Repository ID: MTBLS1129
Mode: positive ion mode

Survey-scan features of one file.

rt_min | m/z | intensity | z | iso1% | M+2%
9.30 | 188.957 | 2.4e3 | - | - | -
9.30 | 366.374 | 4.5e3 | 1 | 27 | -
9.32 | 305.159 | 2.5e3 | - | - | -
9.36 | 236.070 | 3.5e3 | - | - | -
9.37 | 229.139 | 6.3e3 | - | - | -
9.37 | 444.335 | 3.3e3 | - | - | -
9.42 | 229.142 | 6.4e3 | - | - | -
9.42 | 220.026 | 4.5e3 | - | - | -
9.43 | 166.104 | 5.3e3 | - | - | -
9.45 | 229.139 | 6.5e3 | - | - | -
9.50 | 312.328 | 9.0e3 | - | - | -
9.50 | 280.099 | 6.8e3 | - | - | -
9.50 | 393.217 | 6.3e3 | - | - | -
9.50 | 140.999 | 5.9e3 | - | - | -
9.50 | 167.994 | 5.8e3 | - | - | -
9.50 | 318.929 | 3.2e3 | - | - | -
9.50 | 382.315 | 2.4e3 | - | - | -
9.51 | 123.090 | 1.1e4 | - | - | -
9.52 | 220.023 | 5.8e3 | 1 | 16 | -
9.56 | 569.367 | 3.6e3 | 1 | 28 | -
9.56 | 444.330 | 3.6e3 | - | - | -
9.59 | 229.142 | 6.9e3 | - | - | -
9.59 | 235.043 | 2.4e3 | - | - | -
9.61 | 808.584 | 2.9e3 | - | - | -
9.64 | 429.372 | 5.5e3 | - | - | -
9.64 | 533.387 | 2.4e3 | - | - | -
9.64 | 230.141 | 2.4e3 | - | - | -
9.65 | 229.139 | 7.5e3 | - | - | -
9.66 | 746.575 | 2.6e3 | - | - | -
9.66 | 235.043 | 2.4e3 | - | - | -
9.68 | 217.104 | 8.3e3 | - | - | -
9.71 | 220.023 | 5.6e3 | - | - | -
9.74 | 109.075 | 5.0e3 | - | - | -
9.75 | 429.373 | 8.9e3 | 1 | 29 | 5
9.76 | 811.602 | 3.9e3 | 1 | 32 | -
9.76 | 137.107 | 3.6e3 | - | - | -
9.77 | 806.570 | 3.0e3 | - | - | -
9.77 | 664.463 | 2.9e3 | 1 | 36 | -
9.77 | 166.104 | 6.1e3 | - | - | -
9.77 | 768.580 | 2.6e3 | - | - | -
9.80 | 229.142 | 7.4e3 | - | - | -
9.82 | 832.580 | 5.7e3 | 1 | 48 | -
9.82 | 811.599 | 3.7e3 | 1 | 33 | -
9.82 | 444.329 | 3.6e3 | - | - | -
9.82 | 162.100 | 2.7e3 | - | - | -
9.82 | 808.572 | 3.5e3 | - | - | -
9.87 | 810.597 | 9.3e3 | - | - | -
9.90 | 416.363 | 3.6e3 | 1 | 33 | 13
10.00 | 332.334 | 1.4e4 | - | - | -
10.00 | 338.345 | 1.1e4 | - | - | -
10.00 | 312.328 | 7.0e3 | - | - | -
10.00 | 310.314 | 6.4e3 | - | - | -
10.00 | 140.998 | 3.6e3 | - | - | -
10.00 | 382.314 | 3.0e3 | - | - | -
10.00 | 122.095 | 2.6e3 | - | - | -
10.01 | 229.139 | 7.6e3 | - | - | -
10.01 | 235.043 | 2.4e3 | - | - | -
10.01 | 217.104 | 8.1e3 | - | - | -
10.03 | 784.575 | 2.6e3 | - | - | -
10.03 | 247.167 | 2.5e3 | - | - | -
10.04 | 809.583 | 5.5e3 | - | - | -
10.05 | 786.598 | 1.2e4 | - | - | -
10.06 | 761.588 | 4.3e3 | - | - | -
10.10 | 787.602 | 4.9e3 | - | - | -
10.14 | 217.104 | 7.4e3 | - | - | -
10.14 | 808.581 | 1.3e4 | - | - | -
10.15 | 558.484 | 2.5e3 | - | - | -
10.20 | 850.558 | 2.6e3 | - | - | -
10.21 | 445.366 | 9.4e3 | 1 | 31 | -
10.21 | 429.585 | 5.0e3 | 1 | 12 | -
10.23 | 226.952 | 3.3e3 | - | - | -
10.40 | 226.952 | 3.4e3 | - | - | -
10.40 | 218.151 | 2.4e3 | - | - | -
10.42 | 229.139 | 6.9e3 | - | - | -
10.42 | 247.167 | 2.6e3 | - | - | -
10.44 | 217.104 | 8.5e3 | - | - | -
10.44 | 229.142 | 6.9e3 | - | - | -
10.48 | 312.154 | 2.7e3 | 1 | 21 | -
10.50 | 164.117 | 3.0e3 | - | - | -
10.50 | 393.211 | 7.0e3 | - | - | -
10.50 | 310.313 | 6.5e3 | - | - | -
10.50 | 167.993 | 4.8e3 | - | - | -
10.50 | 382.315 | 3.6e3 | - | - | -
10.51 | 138.101 | 7.8e3 | - | - | -
10.51 | 150.101 | 6.5e3 | - | - | -
10.51 | 111.091 | 1.3e4 | 1 | 9 | -
10.51 | 274.273 | 3.2e3 | - | - | -
10.53 | 97.075 | 6.7e3 | - | - | -
10.53 | 798.535 | 2.5e3 | 1 | 41 | -
10.53 | 713.441 | 2.4e3 | - | - | -
10.56 | 185.114 | 6.9e3 | - | - | -
10.57 | 437.193 | 3.8e3 | 1 | 27 | -
10.58 | 301.076 | 5.4e3 | 1 | 17 | -
10.58 | 338.340 | 3.8e3 | 1 | 25 | -
10.58 | 100.111 | 3.8e3 | - | - | -
10.58 | 337.105 | 2.7e3 | - | - | -
10.58 | 444.328 | 2.6e3 | - | - | -
10.58 | 361.234 | 1.5e4 | - | - | -
10.58 | 359.239 | 1.3e4 | 1 | 17 | -
10.58 | 121.965 | 1.3e4 | - | - | -
